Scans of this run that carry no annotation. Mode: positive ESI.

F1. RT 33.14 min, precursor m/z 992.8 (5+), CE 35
M/Z | Int.
700.7 | 57
765.2 | 18
821.0 | 36
911.8 | 47
945.0 | 72
949.3 | 45
1048.4 | 52
1049.3 | 20
1104.9 | 100
1105.8 | 30
1107.5 | 86
1114.5 | 18
1145.1 | 23
1207.8 | 25
1236.3 | 22
1273.9 | 47
1376.6 | 30
1377.3 | 19

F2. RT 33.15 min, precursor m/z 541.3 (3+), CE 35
M/Z | Int.
491.4 | 12
509.7 | 9
525.4 | 4
680.0 | 6
736.5 | 100

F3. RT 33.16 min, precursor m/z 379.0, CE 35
M/Z | Int.
310.0 | 33
311.0 | 100

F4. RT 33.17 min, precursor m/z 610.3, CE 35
M/Z | Int.
195.1 | 14
196.2 | 6
236.1 | 9
237.2 | 4
365.3 | 9
366.3 | 12
368.3 | 9
369.2 | 9
397.2 | 59
398.2 | 100
435.4 | 5
436.3 | 7
437.2 | 9
448.2 | 53
449.2 | 97
577.4 | 7
578.3 | 30

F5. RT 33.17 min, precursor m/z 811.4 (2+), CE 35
M/Z | Int.
666.3 | 13
680.3 | 38
680.9 | 12
722.8 | 9
723.7 | 7
728.0 | 5
736.9 | 100
737.8 | 6
788.5 | 22
793.6 | 8
995.5 | 4
1066.5 | 6
1164.5 | 6
1165.5 | 17
1166.6 | 6
1222.6 | 8

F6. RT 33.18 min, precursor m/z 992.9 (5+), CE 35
M/Z | Int.
764.4 | 19
765.1 | 29
821.2 | 29
911.9 | 18
949.2 | 37
1048.3 | 53
1049.1 | 31
1065.0 | 25
1065.7 | 21
1104.9 | 100
1107.4 | 43
1187.6 | 18
1188.9 | 21
1236.2 | 49
1274.1 | 34
1274.9 | 27
1376.5 | 34
1377.4 | 32

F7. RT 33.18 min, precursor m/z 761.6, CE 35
M/Z | Int.
302.0 | 21
314.3 | 68
384.3 | 27
479.3 | 25
501.2 | 12
504.2 | 81
504.9 | 30
522.4 | 13
523.2 | 30
578.8 | 26
581.3 | 22
586.3 | 40
620.5 | 13
623.0 | 20
631.5 | 25
640.1 | 43
743.3 | 92
746.2 | 100

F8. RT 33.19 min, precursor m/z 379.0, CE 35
M/Z | Int.
310.0 | 35
310.9 | 100

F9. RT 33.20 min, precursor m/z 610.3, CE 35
M/Z | Int.
195.2 | 16
196.2 | 6
236.2 | 12
365.2 | 5
366.2 | 14
368.2 | 8
369.3 | 9
397.2 | 55
398.2 | 99
436.2 | 10
437.3 | 12
448.3 | 62
449.3 | 100
577.2 | 4
578.3 | 38
592.2 | 5
593.3 | 5

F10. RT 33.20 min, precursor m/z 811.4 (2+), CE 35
M/Z | Int.
666.2 | 13
679.9 | 17
680.5 | 47
722.8 | 15
736.7 | 100
737.5 | 30
788.5 | 22
793.5 | 9
1066.4 | 7
1164.7 | 12
1165.6 | 20
1166.6 | 4
1222.5 | 9

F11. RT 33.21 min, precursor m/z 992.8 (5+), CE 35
M/Z | Int.
666.2 | 33
700.7 | 60
764.2 | 80
765.0 | 51
831.0 | 30
934.9 | 52
945.0 | 45
949.3 | 92
951.7 | 31
1048.3 | 62
1049.0 | 33
1104.7 | 100
1105.5 | 44
1107.6 | 100
1145.0 | 46
1187.7 | 44
1274.3 | 40
1376.5 | 65

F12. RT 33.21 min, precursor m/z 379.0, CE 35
M/Z | Int.
310.0 | 32
310.9 | 100

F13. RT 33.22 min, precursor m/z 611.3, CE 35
M/Z | Int.
195.0 | 17
196.1 | 10
237.2 | 8
366.2 | 13
367.2 | 10
368.3 | 7
369.2 | 9
397.2 | 45
398.2 | 78
399.3 | 81
437.1 | 12
438.2 | 13
448.2 | 28
449.3 | 84
450.3 | 100
578.5 | 10
579.3 | 45
593.2 | 6

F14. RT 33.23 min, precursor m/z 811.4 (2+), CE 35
M/Z | Int.
666.2 | 16
680.2 | 49
680.9 | 19
722.9 | 19
728.0 | 7
736.8 | 100
737.5 | 33
788.4 | 17
789.0 | 7
793.6 | 11
995.6 | 6
1066.4 | 10
1164.4 | 8
1165.5 | 23
1166.6 | 8
1221.6 | 4
1222.6 | 8

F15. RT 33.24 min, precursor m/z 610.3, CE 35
M/Z | Int.
195.1 | 18
196.1 | 7
236.2 | 10
365.2 | 10
366.2 | 14
368.2 | 9
369.2 | 10
397.2 | 76
398.3 | 99
436.2 | 12
437.2 | 13
448.2 | 91
449.2 | 100
577.1 | 9
578.2 | 37
592.2 | 5

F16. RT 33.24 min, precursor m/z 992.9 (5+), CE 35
M/Z | Int.
700.7 | 53
764.8 | 62
821.2 | 38
877.7 | 37
918.3 | 42
944.8 | 58
949.2 | 100
1048.2 | 53
1065.1 | 71
1104.8 | 95
1105.7 | 49
1107.4 | 99
1145.1 | 71
1187.4 | 41
1207.4 | 37
1235.9 | 57
1274.1 | 79
1376.5 | 52

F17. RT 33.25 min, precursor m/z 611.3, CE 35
M/Z | Int.
195.1 | 16
196.2 | 8
236.1 | 7
366.3 | 8
367.2 | 9
368.2 | 6
369.1 | 10
370.2 | 11
397.3 | 42
398.2 | 68
399.3 | 74
437.2 | 10
438.2 | 15
448.2 | 23
449.3 | 75
450.2 | 100
578.2 | 10
579.3 | 44

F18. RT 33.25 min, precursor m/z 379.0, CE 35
M/Z | Int.
310.1 | 38
311.0 | 100

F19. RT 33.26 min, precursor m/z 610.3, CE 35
M/Z | Int.
195.1 | 17
196.2 | 5
236.3 | 8
237.3 | 5
365.3 | 8
366.3 | 10
368.2 | 7
369.3 | 9
397.2 | 53
398.2 | 94
436.1 | 7
437.2 | 15
448.2 | 50
449.2 | 100
577.7 | 11
578.3 | 30

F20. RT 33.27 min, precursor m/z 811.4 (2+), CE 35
M/Z | Int.
666.2 | 22
680.2 | 65
681.0 | 16
723.1 | 17
728.4 | 6
736.8 | 100
737.5 | 31
788.4 | 23
793.7 | 13
1066.4 | 8
1164.5 | 10
1165.5 | 22
1166.5 | 7
1222.6 | 6

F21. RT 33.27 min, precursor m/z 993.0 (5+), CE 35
M/Z | Int.
699.3 | 31
700.7 | 56
764.7 | 62
892.8 | 33
945.0 | 64
949.5 | 36
1048.3 | 82
1065.3 | 43
1104.9 | 100
1105.8 | 87
1107.3 | 56
1108.1 | 52
1188.0 | 41
1207.8 | 48
1236.4 | 45
1274.2 | 59
1376.7 | 45
1377.3 | 74

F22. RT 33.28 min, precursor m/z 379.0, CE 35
M/Z | Int.
310.0 | 31
311.0 | 100

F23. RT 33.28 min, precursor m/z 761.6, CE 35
M/Z | Int.
250.2 | 55
259.2 | 47
282.2 | 97
284.3 | 66
287.4 | 27
305.4 | 28
352.9 | 56
479.5 | 40
497.3 | 88
504.4 | 80
505.3 | 62
522.5 | 33
559.2 | 100
609.0 | 70
641.5 | 82
663.4 | 52
681.3 | 64
730.5 | 32

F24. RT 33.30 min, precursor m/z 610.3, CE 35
M/Z | Int.
195.1 | 13
196.2 | 7
236.2 | 8
365.2 | 10
366.3 | 13
368.1 | 9
369.2 | 9
397.2 | 62
398.2 | 98
436.1 | 9
437.1 | 12
448.2 | 70
449.2 | 100
577.4 | 9
578.3 | 33

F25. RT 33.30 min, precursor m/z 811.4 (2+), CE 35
M/Z | Int.
666.5 | 14
680.2 | 43
680.9 | 17
723.0 | 13
728.1 | 5
736.7 | 100
737.5 | 27
788.5 | 19
793.6 | 10
995.4 | 5
1066.5 | 6
1164.5 | 7
1165.5 | 13
1166.6 | 5
1222.6 | 8

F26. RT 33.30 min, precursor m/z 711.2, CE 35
M/Z | Int.
260.1 | 4
344.1 | 11
353.0 | 8
359.1 | 100

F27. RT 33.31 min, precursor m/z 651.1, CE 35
M/Z | Int.
314.1 | 12
329.2 | 100

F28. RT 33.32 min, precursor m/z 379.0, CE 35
M/Z | Int.
310.0 | 31
311.0 | 100

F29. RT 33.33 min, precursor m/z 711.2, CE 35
M/Z | Int.
260.1 | 4
344.1 | 12
353.1 | 9
359.1 | 100

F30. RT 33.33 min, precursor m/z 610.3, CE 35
M/Z | Int.
195.2 | 16
196.2 | 4
224.2 | 5
236.1 | 9
365.2 | 11
366.4 | 13
368.1 | 7
369.2 | 9
397.2 | 62
398.2 | 100
436.2 | 11
437.1 | 13
448.2 | 66
449.2 | 86
577.3 | 7
578.2 | 35
593.3 | 4

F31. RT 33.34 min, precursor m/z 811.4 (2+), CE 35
M/Z | Int.
666.3 | 12
680.3 | 44
681.0 | 10
722.8 | 17
728.0 | 5
736.9 | 100
788.5 | 18
793.6 | 10
1066.5 | 5
1164.6 | 8
1165.5 | 19
1166.5 | 6
1222.5 | 7

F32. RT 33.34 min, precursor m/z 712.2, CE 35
M/Z | Int.
260.0 | 4
344.1 | 14
345.1 | 12
353.0 | 9
354.1 | 8
359.1 | 95
360.1 | 100

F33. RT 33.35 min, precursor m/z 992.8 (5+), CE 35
M/Z | Int.
700.6 | 83
765.0 | 35
821.1 | 32
911.7 | 23
934.9 | 32
944.8 | 61
949.3 | 56
1048.4 | 100
1049.2 | 33
1064.8 | 23
1104.6 | 60
1105.3 | 92
1107.3 | 64
1145.2 | 38
1187.8 | 23
1236.4 | 34
1274.2 | 63
1377.1 | 55

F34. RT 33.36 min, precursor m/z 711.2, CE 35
M/Z | Int.
344.1 | 11
353.1 | 8
359.1 | 100

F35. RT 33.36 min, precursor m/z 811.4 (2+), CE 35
M/Z | Int.
666.2 | 17
666.9 | 6
680.2 | 62
680.9 | 20
722.9 | 24
727.8 | 5
736.7 | 100
737.4 | 42
788.3 | 19
788.9 | 5
793.6 | 15
995.5 | 5
1065.3 | 4
1066.5 | 10
1164.5 | 9
1165.5 | 24
1166.6 | 6
1222.6 | 7

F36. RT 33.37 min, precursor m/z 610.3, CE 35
M/Z | Int.
195.1 | 23
196.2 | 7
236.2 | 7
237.2 | 4
365.2 | 10
366.2 | 14
368.2 | 10
369.2 | 11
397.2 | 70
398.2 | 93
435.2 | 4
436.1 | 11
437.2 | 13
448.2 | 89
449.2 | 100
577.2 | 12
578.3 | 41
592.3 | 4

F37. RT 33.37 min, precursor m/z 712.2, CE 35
M/Z | Int.
344.1 | 11
345.2 | 11
353.0 | 10
354.1 | 7
359.1 | 91
360.1 | 100

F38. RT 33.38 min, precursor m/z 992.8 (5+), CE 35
M/Z | Int.
700.5 | 56
821.3 | 63
945.0 | 44
949.7 | 59
1048.0 | 45
1048.9 | 100
1065.3 | 69
1105.3 | 95
1107.2 | 88
1108.0 | 38
1145.0 | 56
1187.9 | 49
1188.9 | 42
1207.5 | 39
1236.4 | 75
1274.0 | 39
1376.6 | 47
1377.4 | 52

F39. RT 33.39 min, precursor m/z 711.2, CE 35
M/Z | Int.
260.1 | 5
344.1 | 11
353.0 | 8
359.1 | 100

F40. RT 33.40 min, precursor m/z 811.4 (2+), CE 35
M/Z | Int.
666.3 | 17
679.8 | 10
680.5 | 57
722.8 | 14
723.5 | 6
728.1 | 7
736.8 | 100
737.5 | 36
788.5 | 25
793.5 | 8
1065.5 | 4
1066.6 | 8
1164.6 | 9
1165.6 | 19
1166.7 | 5
1222.5 | 11

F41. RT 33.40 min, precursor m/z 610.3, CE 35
M/Z | Int.
195.2 | 14
196.2 | 6
236.2 | 6
365.2 | 7
366.2 | 13
368.3 | 7
369.2 | 15
397.3 | 51
398.3 | 100
435.2 | 4
436.2 | 10
437.2 | 17
448.2 | 66
449.3 | 97
578.2 | 36
592.1 | 5
593.3 | 5

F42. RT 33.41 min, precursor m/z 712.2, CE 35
M/Z | Int.
260.2 | 4
329.1 | 5
344.0 | 14
345.2 | 12
353.1 | 8
354.2 | 9
359.1 | 94
360.1 | 100

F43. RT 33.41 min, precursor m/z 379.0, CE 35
M/Z | Int.
310.0 | 31
310.9 | 100

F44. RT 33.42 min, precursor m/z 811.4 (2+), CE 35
M/Z | Int.
665.8 | 6
666.5 | 13
680.2 | 61
681.0 | 22
723.0 | 16
728.5 | 5
736.7 | 100
737.5 | 36
788.6 | 22
793.7 | 11
995.5 | 4
1065.5 | 4
1066.5 | 9
1164.5 | 8
1165.5 | 23
1166.7 | 5
1222.5 | 7

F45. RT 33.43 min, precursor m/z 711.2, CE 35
M/Z | Int.
260.2 | 4
329.1 | 6
344.1 | 12
353.1 | 8
359.2 | 100

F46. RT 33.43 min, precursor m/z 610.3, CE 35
M/Z | Int.
195.1 | 15
196.2 | 7
236.2 | 8
237.1 | 4
365.2 | 7
366.2 | 15
368.2 | 7
369.2 | 10
397.2 | 54
398.3 | 100
436.2 | 9
437.2 | 16
448.3 | 60
449.2 | 96
577.3 | 5
578.3 | 39

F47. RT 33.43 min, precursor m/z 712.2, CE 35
M/Z | Int.
329.1 | 6
330.1 | 6
344.1 | 13
345.1 | 12
352.9 | 10
354.0 | 5
359.1 | 83
360.1 | 100

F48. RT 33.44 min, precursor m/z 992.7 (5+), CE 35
M/Z | Int.
666.1 | 20
700.7 | 25
764.4 | 25
765.1 | 23
821.2 | 49
905.8 | 24
918.3 | 28
934.9 | 27
944.8 | 94
950.0 | 37
1048.3 | 36
1064.6 | 23
1104.8 | 100
1107.1 | 40
1145.0 | 28
1207.9 | 22
1274.1 | 74
1367.7 | 34

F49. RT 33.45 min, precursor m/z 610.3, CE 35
M/Z | Int.
195.1 | 17
196.2 | 5
236.3 | 7
365.2 | 7
366.2 | 14
368.2 | 7
369.2 | 13
397.2 | 46
398.2 | 97
435.3 | 4
436.1 | 6
437.1 | 12
448.2 | 51
449.2 | 100
578.2 | 40
592.4 | 4
593.4 | 4

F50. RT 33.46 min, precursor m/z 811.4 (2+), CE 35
M/Z | Int.
666.2 | 11
679.8 | 8
680.4 | 49
723.1 | 10
728.1 | 6
736.3 | 12
737.0 | 100
737.9 | 5
788.3 | 18
789.0 | 11
793.8 | 5
1066.4 | 6
1164.4 | 6
1165.5 | 23
1166.6 | 4
1222.5 | 10

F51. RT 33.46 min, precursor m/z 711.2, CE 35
M/Z | Int.
329.1 | 6
344.1 | 11
353.0 | 10
359.1 | 100

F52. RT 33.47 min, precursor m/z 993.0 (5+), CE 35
M/Z | Int.
700.6 | 56
764.4 | 29
765.1 | 38
821.1 | 24
911.7 | 33
918.2 | 25
944.7 | 33
949.3 | 64
1048.0 | 23
1048.6 | 38
1104.8 | 100
1145.2 | 35
1187.5 | 27
1207.5 | 24
1273.8 | 31
1274.5 | 28
1376.6 | 41
1377.3 | 25

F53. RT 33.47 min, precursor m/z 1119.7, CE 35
M/Z | Int.
532.6 | 21
540.3 | 15
711.3 | 28
908.4 | 39
939.2 | 58
957.3 | 100
1048.3 | 63
1051.3 | 18
1096.8 | 31
1101.5 | 27

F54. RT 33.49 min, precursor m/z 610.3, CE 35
M/Z | Int.
195.1 | 13
196.1 | 7
236.3 | 7
365.3 | 6
366.2 | 11
368.2 | 7
369.3 | 9
397.2 | 50
398.2 | 93
436.1 | 7
437.1 | 13
448.2 | 51
449.2 | 100
578.1 | 36

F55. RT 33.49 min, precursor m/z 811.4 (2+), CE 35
M/Z | Int.
666.2 | 14
666.8 | 6
680.2 | 54
680.9 | 19
722.8 | 19
723.5 | 4
728.5 | 5
736.8 | 100
737.4 | 27
788.4 | 25
793.2 | 6
794.0 | 7
1065.4 | 4
1066.5 | 10
1164.6 | 9
1165.5 | 18
1166.5 | 5
1222.6 | 8

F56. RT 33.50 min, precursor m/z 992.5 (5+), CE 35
M/Z | Int.
699.3 | 26
755.6 | 40
764.4 | 25
821.7 | 36
892.6 | 32
918.2 | 44
935.2 | 25
944.9 | 41
949.2 | 57
1048.4 | 59
1049.2 | 26
1104.8 | 100
1105.6 | 51
1107.3 | 54
1207.8 | 35
1236.0 | 27
1273.9 | 26
1376.5 | 33

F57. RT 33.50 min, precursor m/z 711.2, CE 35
M/Z | Int.
329.2 | 6
344.2 | 13
353.1 | 8
359.1 | 100

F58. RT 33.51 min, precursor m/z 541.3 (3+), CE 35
M/Z | Int.
491.3 | 13
497.9 | 5
509.7 | 8
525.7 | 6
680.1 | 5
736.5 | 100

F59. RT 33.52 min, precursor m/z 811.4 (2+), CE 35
M/Z | Int.
666.6 | 14
680.2 | 56
681.1 | 14
722.8 | 13
723.6 | 4
727.9 | 6
736.8 | 100
737.5 | 34
788.5 | 21
793.4 | 5
995.5 | 5
1065.5 | 6
1066.5 | 8
1164.5 | 8
1165.5 | 20
1221.5 | 4
1222.4 | 8
1223.5 | 5

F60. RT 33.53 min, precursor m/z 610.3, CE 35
M/Z | Int.
195.1 | 17
196.2 | 6
236.1 | 6
237.2 | 4
365.2 | 6
366.2 | 11
368.1 | 8
369.2 | 8
397.2 | 45
398.2 | 92
436.2 | 6
437.2 | 11
448.2 | 49
449.1 | 100
578.0 | 32

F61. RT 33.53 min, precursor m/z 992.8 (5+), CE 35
M/Z | Int.
700.4 | 38
764.8 | 44
821.4 | 41
911.8 | 35
934.8 | 25
945.0 | 44
949.5 | 77
1048.3 | 74
1064.8 | 38
1104.9 | 100
1105.9 | 49
1107.3 | 89
1145.2 | 62
1188.3 | 30
1189.3 | 44
1236.2 | 66
1376.4 | 28
1377.3 | 37

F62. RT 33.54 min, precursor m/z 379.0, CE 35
M/Z | Int.
310.0 | 30
311.0 | 100

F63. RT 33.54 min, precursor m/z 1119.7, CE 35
M/Z | Int.
671.0 | 74
677.4 | 100
720.3 | 12
921.1 | 19
1083.7 | 30
1101.4 | 89

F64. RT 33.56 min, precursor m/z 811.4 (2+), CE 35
M/Z | Int.
666.4 | 15
680.3 | 55
722.8 | 11
723.4 | 5
728.1 | 6
736.5 | 26
737.2 | 100
788.5 | 23
793.7 | 10
1065.5 | 4
1066.5 | 8
1164.5 | 6
1165.5 | 16
1166.6 | 5
1222.6 | 6

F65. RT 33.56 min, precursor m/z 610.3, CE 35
M/Z | Int.
195.2 | 13
196.2 | 7
236.3 | 9
237.2 | 5
365.2 | 9
366.3 | 13
368.3 | 11
369.3 | 10
397.2 | 54
398.2 | 100
435.3 | 6
436.2 | 10
437.3 | 11
448.2 | 67
449.2 | 98
577.3 | 8
578.3 | 34

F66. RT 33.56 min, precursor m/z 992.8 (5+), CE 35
M/Z | Int.
821.7 | 13
911.6 | 12
934.9 | 28
949.2 | 13
1048.2 | 100
1065.0 | 17
1104.6 | 14
1105.4 | 43
1107.0 | 25
1114.0 | 12
1187.9 | 15
1189.1 | 15
1207.9 | 16
1235.8 | 31
1236.8 | 12
1273.7 | 37
1376.5 | 19
1377.2 | 18

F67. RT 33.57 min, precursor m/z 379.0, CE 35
M/Z | Int.
310.0 | 32
311.0 | 100

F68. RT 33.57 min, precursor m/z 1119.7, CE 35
M/Z | Int.
654.2 | 87
957.8 | 100

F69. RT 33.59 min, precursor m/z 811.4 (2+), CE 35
M/Z | Int.
666.2 | 13
667.1 | 4
679.8 | 10
680.5 | 51
722.9 | 16
727.9 | 7
736.4 | 18
737.0 | 100
788.4 | 17
793.8 | 5
995.4 | 4
1066.5 | 5
1164.5 | 10
1165.5 | 19
1166.6 | 5
1222.5 | 8

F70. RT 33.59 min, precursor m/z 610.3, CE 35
M/Z | Int.
195.2 | 13
196.1 | 6
236.1 | 8
237.3 | 4
365.2 | 7
366.3 | 13
368.3 | 6
369.3 | 8
397.2 | 47
398.2 | 100
435.4 | 5
436.2 | 8
437.2 | 11
448.2 | 61
449.3 | 100
577.5 | 9
578.3 | 35
593.3 | 5

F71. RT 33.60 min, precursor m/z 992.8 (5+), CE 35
M/Z | Int.
700.4 | 45
764.6 | 61
821.3 | 41
944.8 | 62
949.3 | 51
1048.3 | 81
1065.3 | 32
1104.8 | 100
1105.6 | 42
1107.3 | 34
1108.0 | 30
1144.8 | 54
1188.2 | 22
1207.4 | 21
1235.9 | 38
1274.4 | 28
1376.5 | 45
1377.2 | 24

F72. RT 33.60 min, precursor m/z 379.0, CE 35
M/Z | Int.
310.0 | 32
311.0 | 100

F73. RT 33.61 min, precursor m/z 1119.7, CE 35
M/Z | Int.
609.5 | 35
656.6 | 21
961.1 | 98
1005.7 | 100

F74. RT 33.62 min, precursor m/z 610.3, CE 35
M/Z | Int.
195.1 | 16
196.1 | 7
236.3 | 7
365.2 | 7
366.2 | 15
368.2 | 5
369.2 | 11
397.3 | 67
398.2 | 87
436.2 | 8
437.1 | 11
448.2 | 55
449.2 | 100
577.5 | 9
578.4 | 31
592.0 | 5
593.3 | 5

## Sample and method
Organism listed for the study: Spinacia oleracea
MS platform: LTQ-FT (Thermo Fisher Scientific)
Sample: cultivar: Nihon; tissue: leaf; organism: Spinacia oleracea
Title: Comparison of leaf metabolites among spinach varieties
